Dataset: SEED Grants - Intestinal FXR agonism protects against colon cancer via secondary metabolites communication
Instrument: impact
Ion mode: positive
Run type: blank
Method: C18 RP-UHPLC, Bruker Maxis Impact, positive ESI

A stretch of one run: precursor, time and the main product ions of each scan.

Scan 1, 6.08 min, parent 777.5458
86.0981 | 5.4
146.9812 | 95.8
184.0771 | 10.7
187.1406 | 5.0
201.1282 | 6.0
223.1493 | 5.4
235.1082 | 5.8
337.2068 | 5.7
441.2374 | 4.7
465.2313 | 4.8
478.3308 | 11.5
479.3250 | 5.0
502.3203 | 14.9
575.5005 | 50.7
576.5048 | 7.1
592.3188 | 5.0
597.4877 | 100.0
598.4912 | 16.4
649.9199 | 8.7
721.4797 | 68.1
722.4728 | 16.7
777.5394 | 9.1

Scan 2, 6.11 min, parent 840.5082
86.0980 | 5.5
146.9805 | 34.2
163.0157 | 5.4
184.0722 | 84.3
185.0745 | 23.1
221.1358 | 5.3
465.2483 | 6.4
502.3340 | 6.2
575.5032 | 21.3
576.5018 | 7.1
577.5093 | 7.6
597.4825 | 32.3
598.4872 | 23.8
599.5031 | 7.6
701.1634 | 7.1
721.4822 | 51.1
722.4814 | 16.1
723.4703 | 7.8
780.5516 | 100.0
781.5565 | 34.0
782.5604 | 21.1
838.5262 | 5.9

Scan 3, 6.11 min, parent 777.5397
146.9810 | 79.5
160.0843 | 5.4
164.9928 | 9.9
184.0693 | 16.0
185.0779 | 8.4
337.1041 | 5.6
442.3286 | 5.3
443.2636 | 6.2
465.2365 | 6.1
478.3293 | 21.5
502.3293 | 8.8
575.5039 | 55.6
576.4953 | 14.1
585.2615 | 5.2
597.4848 | 100.0
598.4850 | 26.7
657.7432 | 6.1
693.9878 | 7.9
721.4758 | 53.6
722.4835 | 24.2
771.0771 | 5.4
777.5332 | 14.8

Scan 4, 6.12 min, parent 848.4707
104.1069 | 13.3
146.9819 | 12.5
184.0719 | 17.1
185.1228 | 14.7
273.9664 | 10.7
275.9666 | 14.1
293.9908 | 10.5
294.9805 | 8.2
295.9763 | 7.4
322.9748 | 7.8
356.2067 | 9.4
443.2554 | 17.3
478.3281 | 23.3
502.3293 | 100.0
503.3368 | 26.1
592.2240 | 23.8
593.2203 | 7.6
653.9794 | 7.6
673.5162 | 7.9
721.4830 | 12.5
780.5555 | 9.0
848.4636 | 12.3

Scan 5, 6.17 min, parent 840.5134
86.0936 | 8.9
146.9816 | 85.4
164.9964 | 12.7
184.0708 | 90.4
185.0744 | 16.4
186.0797 | 12.8
478.3276 | 21.8
502.3295 | 20.2
550.3354 | 9.5
573.8092 | 9.2
575.5021 | 21.2
576.5203 | 19.5
597.4841 | 80.4
598.4803 | 16.2
599.4956 | 13.8
721.4821 | 47.5
722.4890 | 28.4
780.5494 | 100.0
781.5512 | 71.8
782.5494 | 17.5
838.4979 | 15.5
838.6140 | 9.6

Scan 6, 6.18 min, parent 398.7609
110.9773 | 7.3
124.9984 | 6.4
163.0153 | 26.1
165.0052 | 7.2
181.0247 | 9.2
184.0741 | 15.6
258.0431 | 3.1
281.1388 | 4.3
295.1867 | 5.9
296.2961 | 8.6
297.2969 | 4.0
313.1959 | 3.5
319.1941 | 35.2
320.2003 | 6.9
331.2136 | 19.4
337.2057 | 100.0
338.2085 | 19.6
339.2144 | 4.6
341.2336 | 3.9
342.1967 | 4.0
349.2305 | 4.6
355.2127 | 21.0

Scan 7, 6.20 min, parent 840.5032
125.0042 | 7.8
146.9819 | 46.1
164.9922 | 6.1
184.0730 | 77.4
185.0778 | 29.7
443.2601 | 7.5
502.3179 | 6.7
575.5027 | 39.3
576.5064 | 10.2
597.4877 | 46.9
598.4879 | 21.9
599.4940 | 7.6
721.4764 | 39.5
722.4839 | 18.6
723.5105 | 6.6
724.4777 | 8.7
778.0428 | 5.9
780.5503 | 100.0
781.5491 | 47.6
782.5626 | 16.3
837.6661 | 6.3
838.5026 | 9.9

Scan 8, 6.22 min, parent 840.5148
146.9796 | 39.3
164.9884 | 10.0
184.0735 | 64.6
185.0750 | 14.9
465.2404 | 5.9
478.3354 | 6.1
479.3336 | 6.5
502.3297 | 12.5
503.3205 | 5.6
519.8916 | 5.1
575.5012 | 12.9
576.5123 | 10.0
577.5130 | 4.9
597.4805 | 33.5
598.4813 | 22.3
702.9019 | 5.1
721.4743 | 38.8
722.4810 | 18.3
723.4832 | 10.5
780.5506 | 100.0
781.5555 | 48.7
783.5449 | 10.7

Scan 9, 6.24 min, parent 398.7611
91.0567 | 2.8
125.0011 | 5.7
129.0235 | 2.5
163.0143 | 14.1
181.0281 | 3.4
184.0723 | 8.0
216.9768 | 5.5
295.1985 | 5.3
296.2950 | 17.3
313.2030 | 6.3
319.1935 | 33.0
320.1971 | 9.6
331.2113 | 15.6
331.3149 | 2.6
335.1888 | 2.9
337.2032 | 100.0
338.2088 | 12.2
341.1912 | 3.5
355.2135 | 23.9
360.2181 | 2.8
379.3110 | 3.9
393.9669 | 2.6

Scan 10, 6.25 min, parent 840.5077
146.9809 | 61.6
164.9919 | 9.8
184.0751 | 98.7
185.0759 | 25.3
478.3308 | 10.5
502.3343 | 19.4
537.8214 | 5.6
575.5051 | 21.6
576.5093 | 7.7
597.4853 | 44.4
598.4922 | 16.2
599.4884 | 10.3
600.5031 | 5.3
721.4753 | 60.5
722.4863 | 20.0
723.4842 | 9.4
780.5482 | 100.0
781.5492 | 68.7
782.5555 | 9.0
783.4854 | 6.0
837.6108 | 5.6
840.5087 | 7.3

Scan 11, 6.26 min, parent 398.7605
86.0995 | 3.1
98.9887 | 4.2
124.9987 | 4.6
163.0135 | 13.2
180.9572 | 3.5
181.0276 | 4.6
184.0719 | 6.1
216.9755 | 4.3
296.2944 | 11.8
297.2910 | 2.9
313.2041 | 2.9
319.1928 | 31.5
320.1996 | 9.6
331.2133 | 15.7
335.2064 | 4.4
337.2041 | 100.0
338.2069 | 22.9
341.1924 | 2.8
349.2314 | 3.6
355.2134 | 17.2
356.2206 | 4.2
379.3115 | 4.5

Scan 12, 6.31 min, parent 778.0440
86.0982 | 7.7
109.1019 | 4.6
121.1010 | 4.0
146.9812 | 93.5
164.9913 | 3.4
184.0725 | 4.0
337.2076 | 3.3
443.2570 | 4.0
465.2259 | 5.8
478.3282 | 16.0
479.3344 | 4.3
502.3273 | 17.1
503.3228 | 5.3
575.4971 | 50.8
576.5093 | 15.0
577.5099 | 3.9
597.4845 | 100.0
598.4878 | 28.1
621.3727 | 3.7
721.4771 | 82.8
722.4835 | 24.0
778.0411 | 6.9

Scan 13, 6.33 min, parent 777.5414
95.0848 | 4.4
96.0912 | 3.7
125.0045 | 3.5
146.9820 | 74.1
164.9916 | 8.7
184.0750 | 15.3
239.2317 | 4.5
337.2166 | 4.6
465.2359 | 8.1
478.3264 | 14.7
479.3290 | 6.3
502.3267 | 28.8
503.3299 | 5.8
504.3300 | 4.1
575.5049 | 47.2
576.5071 | 12.5
597.4821 | 100.0
598.4946 | 13.7
649.4289 | 5.9
649.9233 | 4.3
721.4763 | 64.6
722.4836 | 11.3

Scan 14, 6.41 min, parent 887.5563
121.1033 | 3.8
145.1060 | 4.2
166.1013 | 4.2
175.1443 | 4.0
203.1784 | 10.7
210.0967 | 4.2
283.0179 | 6.6
341.3023 | 52.0
342.3090 | 12.0
343.2608 | 7.1
443.2493 | 5.9
478.3289 | 5.7
502.3259 | 12.6
503.4752 | 4.2
575.5088 | 11.4
576.2352 | 5.2
627.5344 | 100.0
628.5357 | 39.8
629.5405 | 13.1
780.5386 | 4.4
832.4943 | 4.6
885.5443 | 5.3

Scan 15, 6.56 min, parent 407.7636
86.0983 | 19.6
124.9979 | 17.2
142.9797 | 13.0
163.0151 | 56.0
166.0613 | 11.2
184.0701 | 58.0
237.9930 | 11.4
255.0728 | 15.7
264.2700 | 14.6
307.1325 | 14.4
319.1953 | 35.1
331.1498 | 9.9
331.2070 | 13.1
333.1566 | 30.7
334.1634 | 22.9
335.1631 | 79.6
336.1637 | 17.8
337.2052 | 100.0
338.2040 | 15.0
351.1588 | 10.5
353.1792 | 11.5
355.2112 | 22.5

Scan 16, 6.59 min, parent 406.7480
124.9998 | 57.8
129.0672 | 16.5
140.9870 | 15.5
146.9716 | 14.2
163.0158 | 57.0
166.0628 | 16.5
184.0722 | 96.5
189.0057 | 22.8
223.0390 | 13.7
226.0417 | 18.0
264.2703 | 20.0
319.1941 | 32.7
320.1975 | 13.9
331.2133 | 13.7
333.1489 | 35.0
334.1613 | 28.6
335.1656 | 80.2
336.1661 | 20.7
337.2021 | 100.0
351.1674 | 22.1
352.1811 | 17.2
355.2187 | 18.6

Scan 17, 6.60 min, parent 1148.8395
104.1108 | 4.7
146.9788 | 5.8
168.0634 | 5.3
181.1266 | 5.5
184.0723 | 100.0
184.1158 | 6.6
185.0752 | 8.4
241.1427 | 5.4
318.1503 | 5.0
324.2162 | 4.7
523.2141 | 5.0
575.4949 | 5.0
576.5143 | 5.6
597.4861 | 13.7
598.4835 | 6.0
721.4784 | 11.7
722.4681 | 15.5
758.5707 | 16.7
759.5630 | 8.5
780.5466 | 38.9
781.5543 | 26.8
782.5665 | 5.5

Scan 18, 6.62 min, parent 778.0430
86.0956 | 5.4
146.9814 | 85.4
147.9872 | 3.3
164.9897 | 4.3
184.0714 | 12.1
239.2357 | 6.6
443.2548 | 2.6
465.2384 | 4.8
478.3288 | 14.4
479.3323 | 6.9
502.2601 | 2.9
502.3264 | 27.0
503.3354 | 7.9
575.5012 | 44.5
576.5056 | 10.8
597.4853 | 100.0
597.5599 | 3.2
598.4895 | 24.7
721.4770 | 85.4
722.4797 | 15.4
723.4797 | 2.8
778.0534 | 7.2

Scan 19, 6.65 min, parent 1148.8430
136.0740 | 4.8
146.9776 | 5.8
184.0726 | 100.0
185.0729 | 9.3
186.0721 | 9.3
197.1276 | 4.8
456.7283 | 4.8
478.3273 | 6.4
502.3235 | 5.7
575.4987 | 5.5
597.4879 | 11.1
598.4883 | 19.6
674.5132 | 4.8
706.1399 | 5.1
721.4867 | 25.7
722.4875 | 11.1
758.5712 | 18.8
759.5755 | 11.4
760.5834 | 6.4
780.5550 | 56.3
781.5485 | 28.4
782.5538 | 4.7

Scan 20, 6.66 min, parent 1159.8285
146.9823 | 15.1
184.0726 | 84.0
185.0772 | 9.9
478.3287 | 8.9
502.3227 | 7.3
575.5015 | 7.0
597.4807 | 31.1
598.4906 | 11.1
721.4773 | 35.3
722.4896 | 18.9
758.5649 | 14.2
758.6047 | 7.1
777.5551 | 8.5
778.0385 | 7.1
780.4852 | 6.4
780.5493 | 100.0
781.5569 | 44.1
782.5490 | 22.0
1156.3242 | 8.6
1156.8093 | 6.6
1157.3173 | 13.3
1157.8350 | 8.3

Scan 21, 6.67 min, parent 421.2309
89.9417 | 3.8
146.9803 | 38.2
152.9969 | 2.9
159.1007 | 3.3
163.0108 | 5.1
164.9705 | 3.2
164.9903 | 8.7
184.0665 | 3.0
200.9925 | 2.9
203.0436 | 17.3
210.0880 | 3.4
221.0538 | 64.6
240.0011 | 3.1
241.1774 | 5.6
267.1138 | 3.4
289.2072 | 3.1
321.1427 | 79.8
322.1463 | 16.1
323.1432 | 5.1
333.2357 | 4.1
337.2135 | 5.2
421.2283 | 100.0

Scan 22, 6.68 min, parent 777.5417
123.1205 | 6.4
146.9808 | 100.0
164.9889 | 7.5
184.0711 | 15.5
239.2337 | 6.1
263.2335 | 3.9
441.2348 | 4.0
465.2428 | 7.5
478.3297 | 26.5
479.3301 | 10.5
502.3287 | 34.6
503.3326 | 11.5
575.5027 | 49.0
576.5012 | 9.7
597.4865 | 91.7
598.4876 | 26.0
649.4484 | 5.2
649.9275 | 4.1
664.2675 | 4.3
721.4768 | 89.0
722.4809 | 19.3
777.5426 | 18.2

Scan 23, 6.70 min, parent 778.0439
86.0972 | 5.2
146.9809 | 79.7
164.9910 | 4.3
184.0705 | 10.0
263.2361 | 3.0
465.2359 | 9.0
478.3251 | 17.5
479.3355 | 5.0
502.2650 | 4.1
502.3289 | 19.0
503.3298 | 7.5
575.5016 | 39.6
576.5034 | 13.7
577.5146 | 2.6
597.4857 | 100.0
598.4880 | 28.9
649.4213 | 2.4
649.9307 | 3.7
721.4758 | 75.5
722.4773 | 14.2
723.4827 | 5.0
778.0450 | 6.5

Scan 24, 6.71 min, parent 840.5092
146.9806 | 25.4
184.0714 | 100.0
185.0780 | 17.5
186.0750 | 5.6
478.3336 | 11.0
502.3275 | 15.8
503.3329 | 4.1
575.5026 | 16.6
576.5040 | 7.2
586.2867 | 4.3
597.4828 | 24.6
598.4902 | 14.3
721.4761 | 30.8
722.4737 | 16.7
723.4975 | 5.2
780.5474 | 67.0
781.5503 | 30.4
782.5528 | 10.2
796.5311 | 3.0
838.4928 | 3.1
838.6176 | 3.1
840.5013 | 3.5

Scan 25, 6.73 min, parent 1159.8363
146.9811 | 22.5
184.0719 | 30.6
341.1442 | 6.3
502.3313 | 19.1
575.5034 | 7.0
597.4814 | 20.2
598.4841 | 12.7
599.4979 | 6.2
721.4750 | 38.1
722.4810 | 20.1
723.4861 | 7.5
758.5789 | 8.5
772.5732 | 6.6
777.5430 | 15.3
778.0448 | 8.6
778.5555 | 6.8
780.5486 | 100.0
781.5537 | 59.2
782.5515 | 13.4
1156.3757 | 8.3
1156.8301 | 8.9
1157.3292 | 7.7

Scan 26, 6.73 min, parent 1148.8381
105.0729 | 5.7
184.0719 | 100.0
186.0801 | 4.7
198.0877 | 18.7
204.0973 | 4.6
213.1614 | 5.1
465.2439 | 4.9
478.3266 | 5.3
575.5111 | 10.6
581.9761 | 4.8
597.5037 | 8.2
598.4894 | 5.0
721.4732 | 26.0
722.4818 | 8.7
758.5721 | 44.1
759.5770 | 24.5
760.5824 | 4.7
780.5527 | 62.1
781.5521 | 23.1
782.5527 | 8.3
783.5684 | 7.4
797.5035 | 5.5

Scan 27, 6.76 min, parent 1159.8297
146.9811 | 24.7
184.0731 | 34.6
478.3235 | 7.3
502.3293 | 15.9
503.3243 | 7.4
575.5032 | 14.0
576.5067 | 7.0
597.4872 | 21.4
598.4926 | 13.0
650.3824 | 7.6
721.4767 | 22.9
722.4811 | 15.8
723.4810 | 8.7
758.5706 | 11.8
759.5896 | 7.3
777.5590 | 5.9
780.5480 | 100.0
781.5520 | 23.0
782.5596 | 6.1
1156.3065 | 7.3
1156.8173 | 9.2
1157.3175 | 6.3

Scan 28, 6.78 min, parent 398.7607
125.0002 | 12.2
146.9975 | 3.0
163.0136 | 19.5
166.0649 | 3.6
181.0252 | 3.7
184.0724 | 6.8
190.9628 | 3.1
216.9794 | 5.7
224.1044 | 3.9
295.1854 | 4.0
296.2948 | 10.0
297.2974 | 3.8
313.2039 | 8.4
319.1935 | 41.0
320.1918 | 5.0
331.2145 | 17.4
337.2041 | 100.0
338.2065 | 19.8
339.2105 | 4.5
349.2184 | 3.2
355.2145 | 22.7
356.2115 | 3.7

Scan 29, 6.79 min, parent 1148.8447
135.0031 | 2.8
146.9815 | 7.2
184.0728 | 100.0
185.0751 | 4.2
204.1027 | 3.6
502.3263 | 3.0
575.4991 | 3.1
597.4885 | 8.4
598.4909 | 4.7
721.4799 | 7.5
722.4816 | 6.4
723.4908 | 3.4
724.4952 | 3.2
758.5679 | 29.0
759.5771 | 10.2
760.5809 | 6.3
772.5875 | 3.4
780.5502 | 45.8
781.5574 | 28.7
782.5462 | 8.3
835.6879 | 3.2
842.5552 | 3.6

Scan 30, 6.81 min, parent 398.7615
124.9994 | 8.3
136.9978 | 3.7
163.0156 | 19.3
181.0199 | 3.9
184.0754 | 9.3
198.9653 | 2.7
216.9774 | 5.5
283.2600 | 2.6
295.1929 | 6.0
296.2935 | 14.6
313.2025 | 2.9
319.1923 | 39.3
320.1946 | 4.3
323.1910 | 2.0
331.2161 | 17.6
335.1989 | 2.4
337.2036 | 100.0
338.2086 | 15.0
340.2265 | 2.2
355.2138 | 20.0
356.2144 | 4.3

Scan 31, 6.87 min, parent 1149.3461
86.1031 | 2.3
146.9849 | 2.8
184.0716 | 100.0
185.0759 | 7.8
186.0785 | 3.8
496.3386 | 2.8
502.3220 | 2.4
524.3068 | 3.3
555.2609 | 3.1
575.5087 | 9.2
576.5114 | 4.4
594.2755 | 2.4
597.4784 | 12.0
598.4886 | 5.5
599.5037 | 2.5
721.4777 | 18.0
722.4703 | 8.0
758.5665 | 23.8
759.5697 | 14.1
780.5491 | 56.2
781.5527 | 22.8
782.5665 | 8.9

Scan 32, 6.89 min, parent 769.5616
125.0019 | 3.8
146.9810 | 11.7
184.0716 | 100.0
185.0740 | 6.3
478.3295 | 2.8
575.5034 | 5.6
576.5039 | 2.3
597.4861 | 8.3
598.4930 | 4.0
721.4824 | 5.6
722.4719 | 2.0
758.5707 | 7.6
759.5824 | 3.0

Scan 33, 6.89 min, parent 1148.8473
86.0965 | 2.7
146.9800 | 7.5
184.0719 | 100.0
185.0728 | 7.0
198.0886 | 3.8
502.3364 | 3.7
543.3451 | 2.7
575.5056 | 6.4
597.4833 | 17.8
598.4891 | 3.7
721.4786 | 12.1
722.5014 | 7.5
758.5699 | 34.0
759.5663 | 15.7
760.5795 | 5.2
780.4659 | 3.6
780.5486 | 38.4
781.5588 | 32.2
782.5682 | 6.9
835.5359 | 2.5
890.4648 | 2.6
973.2935 | 2.5

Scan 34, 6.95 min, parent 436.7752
86.0971 | 6.2
107.0535 | 6.8
124.9948 | 6.5
152.0133 | 6.8
163.0123 | 25.1
175.0725 | 5.9
184.0254 | 6.8
184.0744 | 22.6
203.0159 | 6.3
215.8448 | 5.6
272.0117 | 5.9
273.0956 | 5.7
279.7747 | 6.8
296.1245 | 5.6
313.0340 | 5.9
319.2021 | 7.0
327.1604 | 5.8
333.1501 | 6.6
359.2541 | 15.0
367.1915 | 100.0
368.2014 | 15.6
385.2019 | 15.4

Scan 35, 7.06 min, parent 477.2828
124.9978 | 5.4
125.1335 | 4.6
142.0225 | 4.0
163.0156 | 3.7
185.0364 | 4.7
213.0897 | 3.9
223.0599 | 5.7
223.1496 | 4.1
232.0545 | 4.0
251.1666 | 3.7
253.2102 | 3.8
283.0983 | 4.6
288.2116 | 5.3
293.1348 | 3.9
335.1992 | 3.6
337.2016 | 6.6
360.8351 | 4.5
378.1559 | 4.0
399.3013 | 3.9
413.2287 | 3.8
419.2744 | 11.1
477.2827 | 100.0

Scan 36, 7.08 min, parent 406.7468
86.1016 | 13.2
125.0008 | 32.2
153.0214 | 12.4
163.0147 | 63.9
174.9880 | 11.6
177.0198 | 11.5
181.0215 | 21.0
184.0733 | 100.0
185.0745 | 13.7
189.0056 | 15.0
201.0367 | 8.4
262.2514 | 9.6
264.2662 | 20.8
276.0269 | 8.6
319.1916 | 28.5
333.1519 | 42.7
334.1558 | 14.2
335.1651 | 91.7
337.2054 | 60.8
338.2068 | 10.8
353.1720 | 10.8
355.2069 | 14.2

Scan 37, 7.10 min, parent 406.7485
86.0970 | 18.0
95.0872 | 13.6
124.9975 | 26.2
136.9969 | 11.2
163.0144 | 87.0
174.9905 | 18.8
181.0260 | 21.7
184.0722 | 100.0
189.0040 | 20.1
255.0659 | 11.5
256.0031 | 15.9
264.2658 | 32.4
319.1936 | 43.9
331.1360 | 21.9
331.2147 | 14.9
333.1503 | 22.9
334.1607 | 27.3
335.1660 | 62.7
337.2028 | 72.1
338.2107 | 11.3
353.1730 | 19.2
355.2155 | 16.1

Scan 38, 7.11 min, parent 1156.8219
146.9807 | 19.6
184.0707 | 12.7
478.3249 | 12.4
479.3297 | 8.0
479.3732 | 5.5
502.3289 | 15.8
503.3255 | 7.5
575.4942 | 12.0
597.4830 | 29.7
598.4686 | 4.6
598.4965 | 6.5
721.4775 | 41.2
722.4815 | 18.9
723.4854 | 6.4
758.5615 | 10.2
777.5410 | 11.3
778.0526 | 8.1
778.5352 | 16.0
780.5497 | 100.0
781.5497 | 46.0
782.5552 | 13.1
1156.8289 | 27.3

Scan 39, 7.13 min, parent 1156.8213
146.9819 | 9.4
184.0719 | 29.3
198.0893 | 7.8
478.3303 | 19.4
502.3273 | 27.6
575.4994 | 18.7
597.4887 | 34.1
598.4905 | 13.2
721.4755 | 31.0
722.4869 | 18.8
723.4778 | 9.6
758.5742 | 9.1
772.5787 | 5.5
773.5849 | 8.2
777.5421 | 16.3
778.0552 | 15.4
778.5564 | 7.7
779.0505 | 7.2
780.5489 | 100.0
781.5595 | 38.5
782.5668 | 7.8
797.5303 | 9.1

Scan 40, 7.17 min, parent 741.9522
104.1072 | 7.9
140.0682 | 10.7
144.0631 | 8.0
167.0301 | 8.5
168.0338 | 10.7
168.0630 | 10.4
175.1475 | 7.3
179.0322 | 7.7
183.0397 | 7.6
184.0710 | 100.0
185.0750 | 13.8
186.0723 | 13.6
197.0452 | 12.0
204.0843 | 36.1
252.2688 | 10.3
264.2699 | 81.5
265.2671 | 23.0
282.2704 | 11.7
290.0805 | 20.6
327.6747 | 9.1
340.3561 | 6.6
612.6052 | 9.8

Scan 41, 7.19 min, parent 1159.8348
146.9808 | 28.0
184.0726 | 39.3
478.3339 | 11.4
502.3326 | 8.3
575.5068 | 10.4
597.4807 | 18.7
598.4878 | 4.3
721.4738 | 23.2
722.4797 | 14.7
758.5756 | 10.2
777.5369 | 9.0
778.0368 | 12.1
778.5347 | 6.3
780.5523 | 100.0
781.5540 | 45.9
782.5690 | 15.7
784.5721 | 5.8
1156.3208 | 5.8
1156.8319 | 8.2
1157.3213 | 10.7
1157.8242 | 6.5
1158.3341 | 5.3

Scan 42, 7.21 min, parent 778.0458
86.0980 | 4.2
137.1322 | 2.7
146.9809 | 87.1
164.9922 | 11.4
184.0727 | 8.2
239.2362 | 4.0
263.2326 | 3.7
441.2340 | 4.8
465.2348 | 6.4
478.3277 | 14.0
479.3326 | 5.6
502.3293 | 20.3
503.3307 | 5.2
575.5013 | 46.1
576.5051 | 14.5
597.4834 | 100.0
598.4900 | 26.8
599.4921 | 3.0
649.9333 | 3.1
721.4769 | 81.5
722.4766 | 20.4
778.0403 | 5.4

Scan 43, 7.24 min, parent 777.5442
86.0966 | 4.8
123.1162 | 2.9
146.9814 | 91.3
163.0165 | 3.0
164.9912 | 7.8
184.0725 | 15.7
239.2376 | 3.3
263.2334 | 5.3
443.2483 | 3.0
465.2371 | 8.2
478.3259 | 16.7
479.3302 | 3.7
502.3282 | 21.3
503.3286 | 8.1
575.5029 | 49.7
576.5059 | 8.2
597.4848 | 100.0
598.4882 | 26.6
649.4169 | 3.2
721.4754 | 69.8
722.4821 | 15.1
777.5444 | 6.2

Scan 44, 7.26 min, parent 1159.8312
146.9809 | 22.5
184.0722 | 44.8
478.3296 | 12.0
502.3267 | 10.6
575.5077 | 5.7
576.5078 | 9.4
597.4810 | 23.6
598.4886 | 6.1
599.4970 | 4.0
721.4739 | 29.9
722.4795 | 17.4
723.4779 | 5.9
758.5640 | 8.1
778.0388 | 7.8
779.0538 | 4.5
780.5501 | 100.0
781.5575 | 44.2
782.5615 | 10.8
806.5606 | 6.2
1156.8088 | 8.2
1157.3221 | 16.4
1157.8099 | 5.0

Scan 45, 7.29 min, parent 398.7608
125.0010 | 7.8
143.0090 | 2.3
154.9409 | 2.8
163.0144 | 20.3
165.0112 | 3.8
181.0247 | 6.4
184.0707 | 5.1
215.0552 | 2.3
216.9802 | 4.0
281.1390 | 2.1
296.2920 | 2.3
313.2030 | 13.6
319.1922 | 38.8
320.1941 | 6.4
322.2228 | 2.6
331.2150 | 15.9
335.1888 | 3.5
337.2044 | 100.0
337.3119 | 2.1
338.2080 | 13.6
355.2130 | 26.5
356.2174 | 4.0

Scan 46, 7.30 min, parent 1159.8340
146.9813 | 17.5
184.0721 | 40.0
198.0887 | 9.9
478.3288 | 7.3
502.3318 | 12.1
575.5004 | 10.2
576.4997 | 6.1
597.4825 | 22.2
721.4776 | 33.0
722.4844 | 10.9
723.4807 | 5.9
758.5762 | 10.8
759.5712 | 7.8
778.5402 | 7.1
780.5514 | 100.0
781.5511 | 40.9
782.5518 | 13.7
806.5677 | 7.1
1156.8315 | 10.0
1157.3420 | 12.2
1157.8230 | 6.8
1158.3271 | 5.4

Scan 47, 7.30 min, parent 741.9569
80.0507 | 3.5
126.0542 | 4.8
138.0496 | 4.1
144.0639 | 9.2
151.0365 | 7.1
167.0327 | 4.6
179.0311 | 4.8
184.0721 | 100.0
186.0760 | 21.2
204.0867 | 12.6
215.0563 | 5.1
254.0610 | 4.5
264.2691 | 32.8
265.2747 | 9.9
266.2852 | 3.7
282.2751 | 8.8
283.2871 | 4.0
290.0856 | 15.5
437.3024 | 3.5
567.3365 | 3.5
612.5986 | 6.0
630.6155 | 4.9

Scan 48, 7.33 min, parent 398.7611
86.0998 | 4.7
95.0856 | 2.7
125.0016 | 4.3
146.9960 | 2.2
149.0099 | 2.1
163.0143 | 15.4
181.0248 | 2.0
184.0718 | 5.3
216.9760 | 3.5
296.2950 | 3.3
313.2030 | 4.5
319.1930 | 30.7
320.1964 | 5.6
331.2147 | 14.6
337.2035 | 100.0
338.2063 | 17.5
339.2176 | 3.8
341.1920 | 2.1
349.2254 | 2.8
355.2143 | 19.2
356.2169 | 2.8

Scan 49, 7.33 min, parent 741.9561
84.0445 | 4.9
124.9983 | 4.3
128.0320 | 4.7
144.0638 | 12.3
152.0405 | 4.1
168.0645 | 14.1
184.0721 | 100.0
185.0727 | 6.1
186.0731 | 10.8
197.0495 | 7.0
204.0866 | 24.3
205.1048 | 5.2
254.0688 | 7.1
264.2678 | 61.6
265.2700 | 12.5
282.2769 | 7.9
290.0896 | 15.8
308.1005 | 4.9
469.5536 | 5.4
469.7529 | 4.8
612.5976 | 4.8
632.6461 | 4.9

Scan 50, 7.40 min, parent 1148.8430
125.0036 | 2.6
146.9795 | 6.2
184.0724 | 100.0
185.0762 | 5.0
198.0830 | 2.3
575.4992 | 5.7
597.4808 | 6.6
598.4892 | 3.7
721.4702 | 16.0
722.4770 | 6.4
758.5693 | 35.4
759.5733 | 16.4
760.5798 | 4.5
780.5510 | 46.0
781.5569 | 24.0
782.5529 | 7.0

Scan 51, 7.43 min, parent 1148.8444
146.9845 | 6.2
184.0717 | 100.0
185.0760 | 4.4
198.0869 | 5.1
465.2440 | 3.9
502.3233 | 2.6
575.5021 | 4.9
576.4957 | 4.2
597.4839 | 15.8
598.4832 | 6.8
721.4836 | 24.7
722.4893 | 8.6
758.5692 | 40.6
759.5706 | 21.0
760.6005 | 4.0
761.5879 | 2.4
772.5714 | 3.7
780.5502 | 52.6
781.5502 | 22.0
782.5676 | 8.2
783.5552 | 3.6
806.5637 | 2.7

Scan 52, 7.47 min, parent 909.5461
184.0731 | 32.3
186.0877 | 5.6
265.0050 | 8.9
283.0177 | 100.0
284.0214 | 8.1
301.0304 | 7.2
478.3282 | 6.0
502.3267 | 7.7
575.5020 | 9.7
597.4970 | 11.1
599.5010 | 5.5
627.5389 | 10.7
628.5407 | 23.9
629.5472 | 10.5
649.5074 | 12.5
650.5189 | 9.7
721.4778 | 13.0
758.5586 | 12.0
780.5508 | 25.0
781.5493 | 11.6
782.5500 | 6.9
909.5441 | 25.6

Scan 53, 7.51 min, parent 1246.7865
184.0722 | 100.0
185.0733 | 4.2
758.5691 | 46.4
759.5739 | 21.1
760.5784 | 6.0

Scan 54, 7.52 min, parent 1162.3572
146.9825 | 13.0
164.9921 | 4.5
184.0727 | 100.0
185.0739 | 6.5
478.3285 | 9.6
502.3300 | 8.5
575.5049 | 13.6
576.5081 | 4.9
597.4888 | 18.4
598.5013 | 5.9
625.5117 | 3.3
721.4858 | 19.9
722.4766 | 12.4
758.5728 | 23.7
759.5694 | 10.1
760.5783 | 3.9
780.5542 | 96.2
781.5548 | 46.2
782.5671 | 13.7
784.5940 | 7.3
806.5679 | 7.7
807.5582 | 7.1

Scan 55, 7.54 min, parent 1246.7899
184.0723 | 100.0
185.0750 | 5.4
758.5685 | 41.6
759.5714 | 16.5
760.5732 | 4.6

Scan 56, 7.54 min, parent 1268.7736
86.0982 | 2.3
146.9806 | 17.2
184.0735 | 22.6
185.0758 | 2.2
551.3293 | 2.0
575.5107 | 4.6
576.5076 | 5.1
597.4843 | 13.3
598.4933 | 4.6
721.4778 | 26.8
722.4854 | 13.4
723.4872 | 3.2
780.5512 | 100.0
781.5564 | 39.8
782.5677 | 11.0
783.5652 | 2.9
784.5806 | 8.7
785.5836 | 3.6

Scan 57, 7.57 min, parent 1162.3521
146.9803 | 11.0
184.0729 | 83.0
185.0777 | 6.3
198.0899 | 5.3
478.3237 | 4.7
502.3400 | 7.2
503.3333 | 10.0
575.5094 | 10.8
597.4890 | 27.1
598.4880 | 10.1
721.4830 | 27.0
722.4811 | 17.5
758.5732 | 33.1
759.5685 | 13.3
780.5516 | 100.0
781.5586 | 40.2
782.5635 | 15.1
783.5671 | 5.3
784.5822 | 11.1
785.5901 | 5.6
806.5652 | 10.2
807.6326 | 4.9

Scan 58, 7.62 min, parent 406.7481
124.9995 | 65.1
157.0148 | 12.3
163.0136 | 72.4
170.9945 | 21.7
174.9898 | 15.1
181.0225 | 13.6
184.0727 | 100.0
189.0056 | 30.7
199.0234 | 13.1
203.0167 | 19.7
225.0389 | 13.7
255.0680 | 14.0
264.2664 | 14.5
331.1290 | 12.7
333.1523 | 11.5
334.1656 | 33.6
335.1668 | 45.2
336.1705 | 11.8
337.2025 | 40.0
351.1617 | 21.3
352.1798 | 16.4
355.2111 | 16.1

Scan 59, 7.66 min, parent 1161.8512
146.9797 | 10.3
184.0706 | 96.4
185.0731 | 9.7
502.3261 | 5.3
558.2533 | 5.1
575.5087 | 5.1
597.4816 | 17.8
598.4885 | 11.4
623.4968 | 8.1
721.4730 | 21.6
722.4753 | 8.3
747.4995 | 8.1
758.5661 | 21.8
759.5699 | 16.5
780.5492 | 100.0
781.5572 | 47.7
782.5582 | 14.4
784.5812 | 14.0
785.5773 | 6.7
806.5616 | 22.8
807.5762 | 6.0
808.5779 | 5.2

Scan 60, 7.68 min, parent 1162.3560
146.9809 | 12.5
184.0718 | 100.0
185.0788 | 4.1
478.3242 | 3.9
502.3263 | 9.2
575.5038 | 5.2
597.4822 | 11.7
598.4908 | 9.1
721.4767 | 22.2
722.4857 | 7.4
723.5014 | 3.4
747.4921 | 4.2
758.5690 | 21.9
759.5606 | 11.1
780.5524 | 69.8
781.5500 | 26.8
782.5613 | 6.4
784.5804 | 8.4
785.5760 | 4.9
806.5658 | 13.1
807.5695 | 7.1
1159.8361 | 3.1

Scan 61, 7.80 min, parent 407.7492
124.9991 | 30.2
130.9984 | 10.7
163.0156 | 51.9
169.0187 | 9.5
174.9920 | 13.6
181.0269 | 15.4
184.0719 | 100.0
185.0092 | 9.6
189.0037 | 17.7
191.0000 | 12.7
199.0234 | 12.1
213.0181 | 12.9
225.0400 | 18.0
255.0715 | 11.0
256.0289 | 10.9
264.2676 | 11.7
333.1480 | 13.2
334.1678 | 19.1
335.1672 | 30.8
336.1708 | 11.7
337.2044 | 25.3
351.1606 | 12.2

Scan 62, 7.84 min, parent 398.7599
104.1072 | 4.3
115.9599 | 6.5
125.0003 | 8.7
125.9919 | 4.3
160.9237 | 4.4
163.0149 | 23.2
184.0698 | 15.3
213.0739 | 4.5
296.2936 | 14.8
297.2987 | 6.7
313.1342 | 4.8
313.1982 | 8.9
319.1943 | 28.7
320.1955 | 12.6
331.2165 | 22.2
337.2054 | 100.0
338.2037 | 24.0
339.2143 | 12.1
349.2239 | 6.8
355.2138 | 11.2
355.3725 | 6.3
359.2011 | 4.4

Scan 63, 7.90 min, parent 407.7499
125.0007 | 45.8
156.9763 | 15.1
163.0150 | 61.9
166.9994 | 13.8
167.0367 | 11.7
169.0165 | 12.4
174.9879 | 18.5
176.9868 | 15.2
181.0521 | 11.9
184.0716 | 100.0
185.0791 | 15.6
189.0035 | 21.9
191.0001 | 21.1
227.0180 | 11.9
264.2694 | 23.1
333.1448 | 19.6
334.1682 | 14.9
335.1662 | 36.8
337.2041 | 32.7
351.1621 | 21.3
353.1759 | 13.2
355.2109 | 12.7
